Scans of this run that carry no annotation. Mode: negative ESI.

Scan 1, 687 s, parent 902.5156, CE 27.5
<mz>91.978 95.965 97.973 184.220 283.265 303.233 327.232 476.968 480.308 509.998 627.158 766.543 845.779 866.141</mz>
<intensity>33 11 9 8 38 100 11 11 12 10 10 28 13 10</intensity>

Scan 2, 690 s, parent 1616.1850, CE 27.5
<mz>119.433 137.463 178.146 204.829 279.233 283.265 339.687 508.340 593.506 770.569 789.365 1301.552</mz>
<intensity>2 2 4 3 100 27 3 9 4 32 5 5</intensity>

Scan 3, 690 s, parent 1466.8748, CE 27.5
<mz>103.010 113.026 127.053 306.084 438.167 646.089 1159.788 1466.867</mz>
<intensity>23 28 23 78 30 32 40 100</intensity>

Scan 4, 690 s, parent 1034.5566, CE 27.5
<mz>91.976 112.987 133.059 155.989 180.974 361.948 432.185 513.587 591.591 724.943 803.886 827.781</mz>
<intensity>16 100 2 2 6 3 3 3 3 3 4 3</intensity>

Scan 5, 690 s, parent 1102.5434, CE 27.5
<mz>91.972 91.978 112.987 180.974 248.960 271.755 301.980 407.103 490.968 543.803 612.234 1003.392</mz>
<intensity>6 11 100 16 8 4 4 5 5 4 4 5</intensity>

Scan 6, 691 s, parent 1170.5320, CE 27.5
<mz>91.978 112.987 168.830 180.974 248.961 541.586 588.939 757.038 894.521</mz>
<intensity>29 100 10 13 14 9 11 10 11</intensity>

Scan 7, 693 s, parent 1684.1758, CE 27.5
<mz>147.712 193.117 194.842 204.095 270.846 279.231 297.613 337.312 396.058 410.506 565.034</mz>
<intensity>61 66 77 74 80 95 74 80 87 81 100</intensity>

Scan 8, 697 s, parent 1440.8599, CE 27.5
<mz>101.026 113.950 158.047 275.113 306.083 310.379 393.864 406.862 534.409 1007.396 1133.769 1440.855</mz>
<intensity>22 17 20 19 68 18 17 19 20 22 23 100</intensity>

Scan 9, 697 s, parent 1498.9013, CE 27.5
<mz>180.233 282.770 300.259 306.083 345.313 1498.886</mz>
<intensity>28 40 33 99 35 100</intensity>

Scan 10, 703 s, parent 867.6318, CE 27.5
<mz>91.976 99.030 167.056 177.830 191.091 331.265 332.268 543.494 649.607 654.968</mz>
<intensity>100 11 14 12 13 85 64 13 16 15</intensity>

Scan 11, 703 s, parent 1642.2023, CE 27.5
<mz>122.098 158.538 250.361 279.234 283.265 287.122 305.249 702.189 770.574 997.580 1224.413</mz>
<intensity>17 17 24 100 59 22 100 30 40 32 32</intensity>

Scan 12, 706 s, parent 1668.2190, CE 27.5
<mz>133.220 283.265 284.270 305.249 306.252 423.994 427.058 449.151 466.855 508.348 796.588 797.595 964.876</mz>
<intensity>4 37 5 100 23 5 4 5 5 5 26 10 6</intensity>

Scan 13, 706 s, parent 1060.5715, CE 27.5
<mz>91.973 91.979 112.987 127.849 180.975 372.796</mz>
<intensity>29 11 100 5 8 4</intensity>

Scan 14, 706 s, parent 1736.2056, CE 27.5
<mz>232.430 240.414 283.265 305.250 322.765 325.149 355.107 422.146 511.487 854.277 1016.312 1286.337</mz>
<intensity>30 30 63 100 38 38 38 44 46 49 50 56</intensity>

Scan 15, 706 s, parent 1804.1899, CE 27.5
<mz>210.987 228.575 282.225 282.827 328.106 622.187 625.673 845.293 880.354 905.760 1637.593</mz>
<intensity>64 65 64 87 66 89 98 80 85 89 100</intensity>

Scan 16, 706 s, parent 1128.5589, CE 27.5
<mz>91.975 112.987 123.090 180.975 248.960 277.787 328.945 468.321 511.059 633.485 824.340 843.826</mz>
<intensity>33 100 7 13 12 7 8 7 8 8 8 7</intensity>

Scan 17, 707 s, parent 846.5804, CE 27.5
<mz>70.101 91.976 168.045 220.094 280.236 283.266 305.249 543.566 775.368</mz>
<intensity>6 38 7 8 8 33 100 9 8</intensity>

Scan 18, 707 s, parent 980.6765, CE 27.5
<mz>91.973 91.979 104.982 112.987 128.087 255.234 327.234 620.612 934.456</mz>
<intensity>100 56 27 42 30 43 55 33 37</intensity>

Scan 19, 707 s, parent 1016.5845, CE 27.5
<mz>91.972 91.978 112.987 173.892 271.051 484.736 559.216 974.209</mz>
<intensity>37 32 100 16 19 18 23 22</intensity>

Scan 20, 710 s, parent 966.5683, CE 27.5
<mz>91.976 112.987 378.915 561.128 926.464</mz>
<intensity>87 100 20 17 17</intensity>

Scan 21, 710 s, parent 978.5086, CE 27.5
<mz>91.972 91.978 102.984 112.987 136.833 186.963 192.031 283.244 327.233 350.065</mz>
<intensity>66 100 25 35 28 30 32 57 76 32</intensity>

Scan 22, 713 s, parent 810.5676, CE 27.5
<mz>91.973 91.979 114.878 124.030 259.243 279.233 283.266 303.233 405.276 454.378 473.519 507.730 524.339 548.233 810.566</mz>
<intensity>10 7 4 3 10 22 5 100 4 4 3 3 6 3 8</intensity>

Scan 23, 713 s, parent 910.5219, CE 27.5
<mz>91.974 94.916 96.893 106.011 118.035 152.121 279.726 283.243 327.233 329.245 386.100 464.319 528.659 774.548</mz>
<intensity>56 14 14 16 13 13 15 41 100 17 14 22 14 18</intensity>

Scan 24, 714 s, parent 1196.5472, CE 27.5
<mz>90.992 91.977 112.987 180.974 210.252 218.130 248.961 271.111 419.956 798.413 845.366 876.324</mz>
<intensity>10 64 100 17 10 11 20 11 11 12 13 13</intensity>

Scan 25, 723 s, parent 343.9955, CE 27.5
<mz>59.954 91.977 153.980 227.985 256.016 300.005 343.996</mz>
<intensity>19 100 21 22 37 81 58</intensity>

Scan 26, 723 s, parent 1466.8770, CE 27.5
<mz>141.829 306.083 398.817 407.003 510.796 713.538 1159.779 1466.862</mz>
<intensity>21 100 23 22 25 32 35 71</intensity>

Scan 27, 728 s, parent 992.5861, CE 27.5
<mz>91.971 91.978 112.987 122.163 145.931 232.928 277.058 929.939 987.734</mz>
<intensity>12 27 100 5 7 6 8 9 7</intensity>

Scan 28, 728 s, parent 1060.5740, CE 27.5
<mz>81.030 91.975 112.987 172.851 180.975 423.412 619.815</mz>
<intensity>7 34 100 9 11 10 9</intensity>

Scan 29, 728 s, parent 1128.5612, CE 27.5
<mz>91.974 112.987 174.084 180.974 191.889 205.113 272.103</mz>
<intensity>40 100 11 16 9 11 14</intensity>

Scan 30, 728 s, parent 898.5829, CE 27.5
<mz>91.977 112.987 227.134 358.999 419.218</mz>
<intensity>43 100 14 14 14</intensity>

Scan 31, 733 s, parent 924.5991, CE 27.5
<mz>91.972 91.978 112.987 126.069 219.274 399.823 851.378</mz>
<intensity>13 20 100 7 8 9 9</intensity>

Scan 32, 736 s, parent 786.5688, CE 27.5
<mz>91.975 125.990 163.134 203.832 279.233 524.337 551.042</mz>
<intensity>14 3 3 3 100 6 4</intensity>

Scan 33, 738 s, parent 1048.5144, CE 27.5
<mz>91.973 91.979 106.945 112.987 206.912 776.560 904.009</mz>
<intensity>25 16 8 100 8 17 10</intensity>

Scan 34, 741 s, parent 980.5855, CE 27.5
<mz>91.975 112.987 270.880 327.235 489.881 592.058 970.436</mz>
<intensity>29 100 8 8 7 7 8</intensity>

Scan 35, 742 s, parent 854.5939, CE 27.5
<mz>74.904 91.975 92.891 169.126 278.759 279.233 283.264 303.233 565.858</mz>
<intensity>11 67 11 11 12 41 51 100 14</intensity>

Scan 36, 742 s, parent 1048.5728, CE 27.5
<mz>91.972 91.978 112.987 188.031 266.148 729.507 741.803 1044.766</mz>
<intensity>28 22 100 15 12 12 12 14</intensity>

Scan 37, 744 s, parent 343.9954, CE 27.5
<mz>75.979 91.973 91.979 103.922 245.994 249.134 256.016 300.006 342.020 343.996</mz>
<intensity>21 38 44 29 22 21 62 100 21 64</intensity>

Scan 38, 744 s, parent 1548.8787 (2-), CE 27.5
<mz>306.083 328.066 492.047 625.225 646.611 970.722 1173.800 1174.811 1191.138 1436.916 1480.581 1480.891 1481.895 1502.872 1514.851 1523.714</mz>
<intensity>19 15 1 1 2 6 23 1 1 3 2 100 8 5 1 1</intensity>

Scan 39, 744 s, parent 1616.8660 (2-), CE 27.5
<mz>306.083 313.705 328.064 336.465 382.855 446.127 528.575 531.357 594.631 759.079 770.779 822.871 970.717 1173.805 1195.765 1480.893 1481.893 1524.854 1609.842</mz>
<intensity>21 4 10 4 4 5 5 4 5 5 5 5 8 22 6 100 10 11 7</intensity>

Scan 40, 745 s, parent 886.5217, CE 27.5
<mz>91.974 129.916 140.011 144.023 259.245 303.233 389.170 464.317 650.898 656.861 750.546 763.641</mz>
<intensity>29 5 5 5 13 100 5 11 5 5 16 6</intensity>

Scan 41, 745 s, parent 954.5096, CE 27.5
<mz>77.943 91.975 112.988 303.234 416.472 464.320 581.314 603.224 750.546 903.156</mz>
<intensity>9 52 11 100 13 11 10 12 22 14</intensity>

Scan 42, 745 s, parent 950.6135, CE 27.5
<mz>91.971 91.978 112.987 397.976 404.445 487.683 521.969 668.433</mz>
<intensity>27 100 84 17 16 18 17 19</intensity>

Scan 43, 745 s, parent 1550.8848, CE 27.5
<mz>154.052 158.047 161.657 163.116 176.132 218.070 244.075 279.029 303.234 306.084 307.087 328.067 1002.711 1174.808 1175.792 1420.431 1480.910 1481.899 1482.900 1483.894</mz>
<intensity>8 14 6 5 6 7 9 7 35 65 18 30 10 15 14 11 13 32 100 12</intensity>

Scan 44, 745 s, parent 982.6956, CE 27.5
<mz>91.977 112.987 125.161 152.078 190.995 281.249 303.233 363.400 632.038 643.167 728.491 900.569</mz>
<intensity>54 33 12 13 13 37 100 14 14 15 15 13</intensity>

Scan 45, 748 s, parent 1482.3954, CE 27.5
<mz>112.042 113.026 116.037 119.036 142.052 143.036 153.020 154.052 158.047 159.051 161.047 170.048 179.058 186.042 202.073 218.067 262.094 306.083 307.087 308.088 646.612 647.621 809.669 970.721 971.723 1173.800 1174.803 1175.813</mz>
<intensity>4 11 8 5 6 7 3 9 26 3 5 3 5 5 4 8 10 100 22 3 5 6 3 3 9 5 24 8</intensity>

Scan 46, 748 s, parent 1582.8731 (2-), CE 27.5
<mz>306.083 328.064 959.587 1011.862 1057.791 1173.803 1174.799 1480.893 1481.882 1482.890 1502.870 1880.708</mz>
<intensity>33 22 11 11 9 29 16 100 57 15 13 13</intensity>

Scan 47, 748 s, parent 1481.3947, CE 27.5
<mz>110.026 112.042 113.026 116.037 119.036 128.037 142.052 143.036 153.021 154.052 158.047 161.047 170.047 179.057 184.063 186.042 202.073 218.068 262.094 306.084 307.087 646.616 647.612 808.672 970.723 971.721 1173.801 1174.803</mz>
<intensity>3 3 9 8 5 2 4 7 2 8 22 5 3 5 2 5 5 7 10 100 7 9 2 5 9 3 17 11</intensity>

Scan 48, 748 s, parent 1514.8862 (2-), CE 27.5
<mz>306.083 328.067 375.117 574.462 670.252 999.366 1173.805 1174.814 1480.894 1481.897 1482.874 2939.395</mz>
<intensity>35 14 5 5 6 7 28 10 100 72 8 8</intensity>

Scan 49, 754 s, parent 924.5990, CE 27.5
<mz>91.973 91.979 97.046 112.987 145.177 331.383 366.968 412.233 723.515 817.202</mz>
<intensity>58 36 18 100 16 20 17 20 21 23</intensity>

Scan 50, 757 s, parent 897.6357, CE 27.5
<mz>72.037 81.108 86.959 91.977 97.961 112.987 114.990 153.144 190.948 240.803 521.932 769.626</mz>
<intensity>9 7 8 29 7 100 9 8 8 9 9 19</intensity>

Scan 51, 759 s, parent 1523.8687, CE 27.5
<mz>135.681 141.830 142.052 142.272 150.809 152.918 158.047 178.854 210.314 306.083 307.087 328.066 474.630 491.023 877.622 1087.853 1147.790 1148.782 1454.890 1455.876</mz>
<intensity>5 6 7 6 6 6 15 7 7 69 13 36 6 6 8 7 11 21 34 100</intensity>

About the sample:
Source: Mus musculus
Acquired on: Thermo Q Exactive Orbitrap
Medium: control diet
Material: blood plasma
Treatment: vehicle
This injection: chromatography: Reversed phase; Thermo Acclaim C30 (150 x 2.1mm,3um); diet: ctrl; sample source: Plasma
Title: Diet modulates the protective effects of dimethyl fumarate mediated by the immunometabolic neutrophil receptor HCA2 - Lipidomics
